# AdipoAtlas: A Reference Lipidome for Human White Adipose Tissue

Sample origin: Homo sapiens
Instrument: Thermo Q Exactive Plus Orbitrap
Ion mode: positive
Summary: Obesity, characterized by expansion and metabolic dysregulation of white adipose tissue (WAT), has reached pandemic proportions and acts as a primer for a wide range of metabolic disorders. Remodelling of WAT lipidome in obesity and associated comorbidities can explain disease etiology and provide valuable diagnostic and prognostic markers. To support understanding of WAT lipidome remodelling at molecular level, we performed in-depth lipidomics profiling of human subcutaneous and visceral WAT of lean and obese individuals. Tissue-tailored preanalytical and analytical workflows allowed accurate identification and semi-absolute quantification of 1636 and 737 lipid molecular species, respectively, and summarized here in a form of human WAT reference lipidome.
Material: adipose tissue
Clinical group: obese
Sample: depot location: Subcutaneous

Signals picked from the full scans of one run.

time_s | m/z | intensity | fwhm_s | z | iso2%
395 | 181.145 | 4.7e5 | 8 | - | -
396 | 766.572 | 2.2e6 | 7 | - | -
396 | 748.586 | 2.1e6 | 6 | 1 | 16
396 | 718.539 | 1.5e6 | 5 | 1 | -
396 | 772.525 | 9.1e5 | 4 | 1 | -
396 | 770.509 | 8.7e5 | 5 | 1 | -
396 | 836.538 | 5.3e5 | 7 | 1 | -
396 | 756.044 | 4.4e5 | 4 | - | -
396 | 762.601 | 9.3e5 | 4 | - | -
397 | 152.082 | 8.9e5 | 20 | - | -
397 | 200.093 | 4.4e5 | 5 | - | -
397 | 704.522 | 3.0e6 | 3 | 1 | -
397 | 721.557 | 2.4e6 | 4 | 1 | -
397 | 742.536 | 1.1e6 | 4 | 1 | -
397 | 838.555 | 6.9e5 | 4 | - | -
397 | 722.597 | 5.6e5 | 9 | - | -
397 | 748.622 | 5.2e5 | 4 | - | -
399 | 151.098 | 2.1e6 | 4 | - | -
399 | 161.082 | 1.8e6 | 2 | - | -
399 | 165.077 | 1.8e6 | 12 | 1 | -
399 | 175.098 | 8.2e5 | 8 | - | -
399 | 158.093 | 1.3e6 | 3 | - | -
399 | 284.972 | 5.3e5 | 6 | - | -
400 | 179.093 | 1.6e6 | 12 | - | -
400 | 156.077 | 7.9e5 | 13 | - | -
400 | 202.109 | 7.0e5 | 6 | - | -
400 | 223.064 | 5.4e5 | 5 | - | -
400 | 214.084 | 4.6e5 | 6 | - | -
403 | 151.098 | 2.4e6 | 9 | - | -
403 | 297.092 | 2.2e6 | 3 | 1 | -
403 | 268.999 | 2.1e6 | 3 | - | -
403 | 222.005 | 1.3e6 | 3 | - | -
403 | 298.186 | 4.5e5 | 4 | - | -
403 | 692.559 | 2.2e6 | 3 | 1 | 9
403 | 678.507 | 1.7e6 | 3 | 1 | -
403 | 344.985 | 7.0e5 | 3 | - | -
403 | 714.541 | 5.7e5 | 2 | 1 | -
403 | 810.601 | 4.9e5 | 2 | 1 | 22
405 | 351.002 | 7.6e5 | 5 | - | -
405 | 156.042 | 5.9e5 | 3 | - | -
405 | 202.969 | 5.4e5 | 8 | - | -
405 | 161.082 | 1.5e6 | 8 | - | -
406 | 280.954 | 1.0e6 | 2 | - | -
406 | 284.972 | 9.7e5 | 6 | - | -
406 | 164.921 | 6.4e5 | 9 | - | -
408 | 177.077 | 4.6e5 | 4 | - | -
410 | 268.999 | 2.4e6 | 3 | - | -
410 | 760.586 | 2.2e6 | 3 | 1 | 11
410 | 758.570 | 1.9e6 | 3 | 1 | -
410 | 734.570 | 1.6e6 | 3 | 1 | 11
410 | 753.613 | 1.1e6 | 3 | 1 | -
410 | 732.554 | 1.1e6 | 3 | 1 | -
410 | 496.304 | 7.2e5 | 3 | 2 | -
410 | 786.601 | 5.7e5 | 3 | 1 | -
410 | 297.092 | 4.4e5 | 3 | - | -
410 | 151.098 | 3.1e6 | 3 | - | -
410 | 165.114 | 1.9e6 | 3 | - | -
410 | 192.125 | 1.3e6 | 10 | - | -
410 | 178.109 | 1.2e6 | 52 | 1 | -
410 | 190.109 | 1.1e6 | 43 | 1 | -
410 | 167.129 | 1.0e6 | 11 | - | -
410 | 154.098 | 7.4e5 | 15 | - | -
410 | 782.568 | 6.8e5 | 3 | 1 | -
410 | 179.129 | 6.2e5 | 10 | - | -
410 | 180.125 | 6.0e5 | 11 | - | -
410 | 206.140 | 5.3e5 | 10 | - | -
410 | 169.109 | 5.2e5 | 13 | - | -
410 | 164.093 | 4.8e5 | 4 | - | -
410 | 217.120 | 4.5e5 | 4 | - | -
411 | 202.109 | 6.6e5 | 4 | - | -
413 | 161.082 | 1.7e6 | 2 | - | -
413 | 165.077 | 1.6e6 | 2 | - | -
414 | 180.979 | 2.6e6 | 2 | 1 | -
414 | 158.013 | 2.6e6 | 4 | - | -
414 | 165.051 | 1.9e6 | 2 | 1 | 16
414 | 222.005 | 1.6e6 | 2 | 1 | -
414 | 262.982 | 1.6e6 | 2 | 1 | -
414 | 199.039 | 1.5e6 | 4 | - | -
414 | 518.318 | 1.3e6 | 2 | 2 | -
414 | 199.999 | 1.2e6 | 2 | 1 | 26
414 | 211.013 | 1.2e6 | 4 | - | -
414 | 175.985 | 1.1e6 | 4 | - | -
414 | 280.954 | 9.0e5 | 2 | - | -
414 | 540.331 | 8.7e5 | 2 | 2 | -
414 | 158.973 | 8.3e5 | 4 | - | -
414 | 344.985 | 6.8e5 | 2 | - | -
414 | 158.154 | 6.7e5 | 2 | - | -
414 | 183.062 | 6.4e5 | 4 | 1 | -
414 | 202.994 | 6.4e5 | 2 | - | -
414 | 184.145 | 5.6e5 | 2 | - | -
414 | 228.069 | 4.9e5 | 61 | 1 | -
414 | 177.981 | 4.7e5 | 4 | - | -
415 | 212.074 | 3.3e6 | 68 | - | -
415 | 179.093 | 1.1e6 | 4 | - | -
416 | 161.082 | 1.4e6 | 4 | - | -
416 | 202.109 | 6.2e5 | 5 | - | -
416 | 177.077 | 4.8e5 | 9 | - | -
417 | 151.098 | 2.1e6 | 4 | - | -
417 | 180.979 | 2.2e6 | 5 | - | -
417 | 222.005 | 1.9e6 | 3 | - | -
